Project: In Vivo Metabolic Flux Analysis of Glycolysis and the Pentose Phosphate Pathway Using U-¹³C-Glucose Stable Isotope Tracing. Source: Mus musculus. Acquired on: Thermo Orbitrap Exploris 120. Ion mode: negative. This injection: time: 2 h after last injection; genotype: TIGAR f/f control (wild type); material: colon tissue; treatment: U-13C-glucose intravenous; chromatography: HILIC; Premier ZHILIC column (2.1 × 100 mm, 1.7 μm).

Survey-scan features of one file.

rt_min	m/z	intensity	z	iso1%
5.82	447.8178	5.3e5	-	-
5.82	356.9993	4.7e5	1	17
5.82	349.8409	3.9e5	-	-
5.82	268.9160	3.6e5	-	-
5.82	274.8722	2.7e5	-	-
5.82	368.9992	2.7e5	1	34
5.82	446.8201	2.5e5	-	-
5.82	364.9678	4.9e5	1	10
5.82	216.9285	2.3e5	-	-
5.83	112.0517	1.1e6	-	-
5.83	135.0299	1.7e6	-	-
5.83	392.8832	5.5e5	-	-
5.83	391.8853	2.3e5	-	-
5.84	129.0194	4.3e5	-	-
5.84	116.9830	2.6e5	-	-
5.84	294.9063	2.2e5	-	-
5.84	322.0446	1.2e6	-	-
5.84	87.0087	5.7e5	-	-
5.84	105.0194	3.0e5	-	-
5.84	391.0553	2.2e5	-	-
5.84	335.9656	2.1e5	-	-
5.85	219.9781	7.1e5	-	-
5.85	435.9252	5.9e5	-	-
5.85	256.9505	5.0e5	-	-
5.85	259.9707	3.1e5	-	-
5.85	237.9887	1.1e6	-	-
5.85	154.9656	2.9e5	-	-
5.85	477.9697	2.9e5	-	-
5.85	112.0517	1.1e6	-	-
5.85	281.0309	6.6e5	-	-
5.85	478.9673	4.2e5	-	-
5.85	303.0129	3.3e5	-	-
5.85	255.9527	2.9e5	-	-
5.85	73.0205	2.5e5	-	-
5.86	173.0091	6.4e5	-	-
5.86	239.9371	3.3e5	-	-
5.86	112.0121	7.5e5	-	-
5.86	586.0593	4.0e5	1	55
5.86	434.9275	3.2e5	-	-
5.87	72.0172	9.4e5	-	-
5.87	444.0913	4.1e5	1	22
5.87	170.9391	3.0e5	-	-
5.87	214.9290	2.6e5	1	20
5.87	173.0091	5.3e5	-	-
5.87	138.9707	3.9e5	-	-
5.88	126.9493	2.3e5	-	-
5.88	232.9762	4.9e5	1	9
5.88	352.0603	2.3e5	-	-
5.89	178.8843	6.6e5	-	-
5.89	351.0569	5.4e5	-	-
5.89	354.0669	2.4e5	-	-
5.89	357.0770	2.2e5	-	-
5.89	259.0224	1.9e6	1	25
5.89	629.1349	1.7e6	1	26
5.89	262.0325	4.7e5	-	-
5.89	265.0426	4.3e5	-	-
5.90	138.9707	9.0e5	-	-
5.90	358.9476	5.5e5	1	17
5.90	94.9808	3.6e5	-	-
5.90	289.0331	1.7e6	1	24
5.90	388.9583	6.5e5	1	24
5.90	292.0432	2.9e5	-	-
5.91	216.8538	1.5e6	-	-
5.91	134.8947	5.9e5	-	-
5.91	272.8832	3.9e5	-	-
5.91	217.8539	3.8e5	-	-
5.91	192.9114	2.4e5	-	-
5.92	140.0118	9.2e5	-	-
5.92	195.9058	6.3e5	1	11
5.92	124.0074	4.7e5	-	-
5.92	89.0244	1.3e6	-	-
5.92	75.0088	5.0e5	-	-
5.92	158.9391	4.0e5	-	-
5.93	302.0647	6.1e5	-	-
5.93	274.8722	6.5e5	-	-
5.93	319.0436	2.9e5	1	30
5.94	178.8843	9.3e5	-	-
5.94	406.0049	6.2e5	-	-
5.94	459.9122	4.2e5	-	-
5.94	502.9202	3.4e5	1	22
5.94	323.0286	2.7e5	-	-
5.94	519.9334	2.6e5	1	26
5.94	409.0151	2.6e5	-	-
5.94	424.9768	2.3e5	-	-
5.94	557.8893	2.1e5	-	-
5.94	408.0117	5.4e5	-	-
5.94	407.0083	5.0e5	-	-
5.94	458.9146	2.9e5	-	-
5.94	766.0530	2.9e5	1	32
5.94	96.9601	2.8e5	-	-
5.95	179.0561	4.3e5	1	11
5.95	457.1006	2.2e5	1	21
5.95	134.0176	1.1e6	-	-
5.95	367.0674	5.3e5	1	26
5.95	461.9760	5.2e5	1	17
5.95	365.0607	4.9e5	-	-
5.95	366.0641	4.3e5	-	-
5.95	189.0517	4.7e5	1	9
5.95	268.9160	2.9e5	1	11
5.96	140.0118	3.1e5	-	-
5.96	130.0227	2.8e5	-	-
5.96	565.0480	2.2e5	1	20
5.97	86.0328	8.6e5	-	-
5.97	87.0361	2.6e5	-	-
5.98	134.8947	5.7e5	-	-
5.98	131.0261	4.4e5	-	-
5.99	130.0227	1.2e6	-	-
5.99	86.0328	1.1e6	-	-
5.99	134.0176	9.3e5	-	-
5.99	174.0125	6.5e5	1	7
5.99	387.1174	4.4e5	1	18
5.99	175.0158	3.9e5	-	-
5.99	87.0362	3.4e5	-	-
6.00	117.9287	3.5e5	-	-
6.00	96.9696	1.8e6	-	-
6.00	132.0303	2.6e5	-	-
6.01	141.0169	4.3e5	-	-
6.01	88.0404	2.8e5	-	-
6.01	147.0299	3.3e5	-	-
6.02	178.0720	2.7e5	-	-
6.02	96.9696	1.7e6	-	-
6.02	481.0657	2.9e5	-	-
6.03	116.0071	8.9e5	-	-
6.03	280.0357	3.8e5	-	-
6.03	122.9853	2.7e5	-	-
6.03	441.2031	2.2e5	1	27
6.03	283.9840	2.2e5	-	-
6.03	136.0243	2.8e5	1	15
6.03	536.0688	2.1e5	1	47
6.04	71.0138	9.9e5	-	-
6.04	608.2120	4.9e5	1	24
6.04	646.1681	3.1e5	1	19
6.04	791.2782	2.3e5	1	27
6.04	195.0510	2.2e5	-	-
6.04	242.0799	2.1e6	1	9
6.04	168.9893	4.9e5	1	4
6.04	179.0561	4.1e5	-	-
6.04	482.0631	3.1e5	-	-
6.04	165.0404	2.9e5	-	-
6.04	88.0404	2.7e5	-	-
6.04	122.9853	2.5e5	-	-
6.04	72.9931	2.3e5	-	-
6.05	191.9838	6.1e5	-	-
6.05	284.9818	2.6e5	-	-
6.05	117.9287	3.5e5	1	13
6.06	96.9696	1.7e6	-	-
6.07	194.9058	1.6e6	-	-
6.07	190.9860	2.6e5	-	-
6.07	280.0262	2.2e5	-	-
6.07	235.9789	2.1e5	-	-
6.08	191.9838	6.0e5	-	-
6.08	158.9391	5.4e5	-	-
6.08	134.8947	5.0e5	-	-
6.08	294.8311	2.2e5	1	27
6.08	196.8854	1.5e6	-	-
6.08	174.9374	1.4e6	-	-
6.08	356.9898	1.1e6	1	20
6.08	377.9935	5.5e5	-	-
6.08	265.0426	4.4e5	-	-
6.08	196.9233	3.7e5	-	-
6.08	260.0258	3.6e5	-	-
6.08	217.8539	3.5e5	-	-
6.08	213.8988	2.8e5	-	-
6.08	261.0294	2.4e5	-	-
6.08	359.9999	2.3e5	1	32
6.09	112.0517	9.5e5	-	-
6.09	358.9477	5.0e5	-	-
6.09	262.0325	3.9e5	1	29
6.11	146.0459	4.9e5	-	-
6.11	88.0404	2.5e5	-	-
6.12	196.8948	1.8e6	-	-
6.12	745.9724	5.9e5	1	39
6.12	329.0280	3.4e5	-	-
6.12	744.9743	3.0e5	-	-
6.12	689.0545	6.3e5	-	-
6.12	483.9363	3.0e5	-	-
6.12	284.9109	2.8e5	-	-
6.13	146.0459	8.9e5	-	-
6.13	621.9293	7.9e5	-	-
6.13	591.0849	7.1e5	1	60
6.13	135.0209	5.5e5	-	-
6.13	816.4047	4.2e5	2	75
6.13	593.0917	4.1e5	-	-
6.13	422.0877	3.0e5	-	-
6.13	801.9378	2.2e5	-	-
6.13	482.9394	1.3e6	-	-
6.13	280.4504	1.3e6	1	23
6.13	165.0405	1.0e6	-	-
6.13	427.8514	8.9e5	-	-
6.13	193.0264	8.6e5	-	-
6.13	594.0952	6.4e5	1	32
6.13	622.9271	6.0e5	1	47
6.13	262.9630	4.4e5	-	-
6.13	590.9894	3.8e5	-	-
6.13	128.0353	3.4e5	-	-
6.13	113.0155	3.2e5	-	-
6.13	412.9114	2.9e5	-	-
6.13	169.9852	2.8e5	-	-
6.13	545.4320	1.8e6	2	70
6.13	402.9949	1.6e6	1	14
6.13	166.9751	7.3e5	-	-
6.13	810.4158	6.8e5	2	77
6.13	711.0232	6.3e5	1	35
6.13	607.9244	4.8e5	1	32
6.13	281.4479	4.1e5	-	-
6.13	293.1796	3.9e5	-	-
6.13	158.9256	3.8e5	-	-
6.13	583.9656	3.1e5	-	-
6.13	827.8900	2.9e5	-	-
6.13	591.9922	2.5e5	-	-
6.13	178.0721	2.4e5	-	-
6.13	430.0353	2.4e5	-	-
6.13	322.9939	2.3e5	-	-
6.13	873.9899	2.2e5	-	-
6.14	264.4740	1.5e6	1	6
6.14	534.4476	1.5e6	2	44
6.14	798.9303	1.4e6	2	70
6.14	203.0866	1.3e6	-	-
6.14	528.4584	1.1e6	2	104
6.14	481.9419	9.5e5	-	-
6.14	533.9481	9.5e5	-	-
6.14	201.0710	7.3e5	-	-
6.14	603.9563	5.2e5	1	24
6.14	547.9450	4.9e5	1	25
6.14	991.2899	4.0e5	-	-
6.14	244.9524	3.8e5	-	-
6.14	426.8536	3.8e5	-	-
6.14	346.0558	3.4e5	-	-
6.14	126.4980	3.3e5	-	-
6.14	339.1999	3.2e5	1	31
6.14	291.0834	3.0e5	-	-
6.14	991.6907	2.9e5	-	-
6.14	382.0924	2.9e5	-	-
6.14	405.2680	2.8e5	-	-
6.14	523.9902	2.7e5	-	-
6.14	265.9835	2.3e5	-	-
6.14	809.4171	2.2e5	-	-
6.14	209.0303	2.1e5	-	-
6.14	265.1479	1.6e6	1	15
6.14	781.4557	1.2e6	2	69
6.14	1034.9529	8.6e5	1	47
6.14	798.4310	6.6e5	-	-
6.14	147.0299	5.7e5	-	-
6.14	129.0194	5.7e5	-	-
6.14	466.0020	4.3e5	1	36
6.14	1012.9835	4.2e5	1	39
6.14	408.0116	3.9e5	-	-
6.14	429.0321	3.6e5	-	-
6.14	817.4067	3.6e5	2	78
6.14	312.4638	3.4e5	-	-
6.14	325.1843	3.4e5	-	-
6.14	231.1350	3.4e5	-	-
6.14	991.8919	2.7e5	-	-
6.14	431.0387	2.6e5	-	-
6.14	158.9234	2.5e5	-	-
6.14	278.8717	2.3e5	-	-
6.14	500.9500	2.2e5	-	-
6.14	311.1687	2.2e5	-	-
6.14	264.9757	2.2e5	2	45
6.14	226.9419	2.2e5	-	-
6.15	134.0176	1.3e6	-	-
6.15	158.9391	1.3e6	-	-
6.15	112.0121	7.6e5	-	-
6.15	87.0087	7.5e5	-	-
6.15	306.0766	6.3e5	1	16
6.15	179.0561	5.3e5	-	-
6.15	518.9795	4.6e5	2	99
6.15	524.9615	4.0e5	-	-
6.15	592.9958	3.6e5	1	41
6.15	605.9137	3.5e5	-	-
6.15	563.4061	3.3e5	-	-
6.15	135.0299	3.1e5	-	-
6.15	1035.4540	2.7e5	2	152
6.15	828.3908	2.6e5	2	76
6.15	789.4444	2.4e5	1	63
6.15	113.0155	2.4e5	-	-
6.15	168.9893	6.4e5	-	-
6.15	202.0263	5.0e5	-	-
6.15	815.9051	3.7e5	-	-
6.15	792.4414	3.3e5	2	96
6.15	826.8901	2.8e5	2	146
6.15	194.0298	2.4e5	-	-
6.15	293.4587	2.3e5	-	-
6.15	120.0316	2.3e5	-	-
6.15	545.9681	2.2e5	-	-
6.16	809.9154	6.3e5	-	-
6.16	625.9352	4.3e5	-	-
6.16	135.0210	4.3e5	-	-
6.16	88.0404	3.6e5	-	-
6.16	991.4905	3.0e5	-	-
6.16	89.0244	1.2e6	-	-
6.17	544.9329	7.5e5	-	-
6.17	543.9444	2.8e5	-	-
6.17	197.8950	2.3e5	-	-
6.18	356.9898	6.4e5	-	-
6.18	562.4072	4.5e5	-	-
6.18	178.8843	3.2e5	-	-
6.19	358.9477	1.9e6	1	11
6.19	196.8949	1.7e6	-	-
6.19	519.0522	9.4e5	1	16
6.19	660.8835	2.8e5	1	31
6.20	96.9696	8.5e5	-	-
6.21	241.0595	1.0e6	1	7
6.21	302.0647	2.3e5	-	-
6.21	117.9287	4.0e5	-	-
6.21	176.8953	2.7e5	-	-
6.21	71.0138	2.3e5	-	-
6.22	275.0885	4.6e5	1	26
6.22	192.9114	3.4e5	-	-
6.23	96.9696	1.2e6	-	-
6.24	284.9110	2.6e5	-	-
6.24	187.9957	4.9e5	-	-
6.25	184.9856	1.3e6	1	10
6.25	317.0991	8.6e5	1	14
6.25	176.8953	3.2e5	-	-
6.25	136.8917	2.1e5	-	-
6.25	402.0807	3.0e5	1	15
6.26	168.9893	4.8e5	1	5
6.26	179.0561	3.1e5	-	-
6.27	289.0678	9.6e5	1	12
6.27	388.9930	5.8e5	1	12
6.27	272.8832	5.2e5	-	-
6.27	168.0302	2.4e5	-	-
6.28	195.9058	1.1e6	-	-
6.28	338.0665	2.3e5	1	15
6.28	98.9491	2.3e5	-	-
6.28	111.0088	9.7e5	-	-
6.28	176.8953	3.1e5	-	-
6.28	179.0561	3.0e5	-	-
6.28	285.0729	2.5e5	1	15
6.28	236.9528	2.3e5	-	-
6.29	192.0231	5.2e5	-	-
6.30	134.8947	7.4e5	-	-
6.30	117.9287	6.3e5	-	-
6.30	96.9601	3.1e5	-	-
6.30	402.0109	1.5e6	1	9
6.30	168.9893	5.1e5	-	-
6.31	192.9114	4.1e5	-	-
6.31	338.9887	7.3e5	-	-
6.31	136.8917	2.3e5	-	-
6.32	134.0472	5.1e5	-	-
6.32	114.9341	2.9e5	-	-
6.32	229.9299	2.1e5	-	-
6.32	216.8538	2.0e6	-	-
6.32	195.9058	1.1e6	-	-
6.32	96.9696	5.7e5	-	-
6.32	141.0169	4.0e5	-	-
6.32	238.8701	2.7e5	-	-
6.32	190.9860	2.1e5	-	-
6.33	176.8953	3.2e5	-	-
6.33	240.8708	3.7e5	-	-
6.33	245.0125	2.7e5	-	-
6.34	236.9713	1.2e6	-	-
6.34	261.0728	2.3e5	1	15
6.35	158.9391	4.7e5	-	-
6.36	134.0472	4.6e5	-	-
6.36	168.9893	5.1e5	1	6
6.36	158.9391	4.5e5	-	-
6.37	395.0878	1.0e6	1	20
6.37	620.0202	9.5e5	1	20
6.40	78.9590	1.2e6	-	-
6.40	111.0200	1.0e6	-	-
6.40	112.0121	1.1e6	-	-
6.40	173.0092	7.8e5	-	-
6.40	196.8948	3.9e5	-	-
6.40	246.9395	2.4e5	-	-
6.41	87.0087	5.3e5	-	-
6.41	194.0298	4.7e5	-	-
6.41	184.9547	3.6e5	1	20
6.41	540.8808	3.1e5	-	-
6.41	78.9590	1.2e6	-	-
6.41	111.0200	1.2e6	1	12
6.41	538.8810	7.5e5	2	35
6.41	599.8998	7.2e5	1	43
6.41	251.9617	6.5e5	2	25
6.41	459.9123	5.0e5	-	-
6.41	427.8514	4.5e5	-	-
6.41	268.9369	3.2e5	-	-
6.41	540.3792	2.2e5	1	35
6.41	564.9519	1.4e6	1	27
6.41	598.9021	8.2e5	-	-
6.41	269.4357	7.4e5	-	-
6.41	392.9034	3.6e5	2	39
6.41	522.4045	3.3e5	2	65
6.41	511.4201	2.8e5	2	32
6.41	458.9148	2.8e5	-	-
6.42	402.9949	1.1e6	1	12
6.42	202.9496	2.4e5	1	22
6.42	561.8610	2.1e5	1	32
6.42	111.0200	1.3e6	-	-
6.42	196.8949	4.7e5	-	-
6.43	158.9391	6.0e5	-	-
6.43	117.9287	4.5e5	-	-
6.44	134.0472	4.4e5	-	-
6.44	173.0095	5.9e5	-	-
6.45	196.8949	4.8e5	-	-
6.45	113.0155	4.3e5	-	-
6.45	184.9548	3.1e5	-	-
6.45	294.8311	2.3e5	-	-
6.45	452.9297	5.4e5	1	14
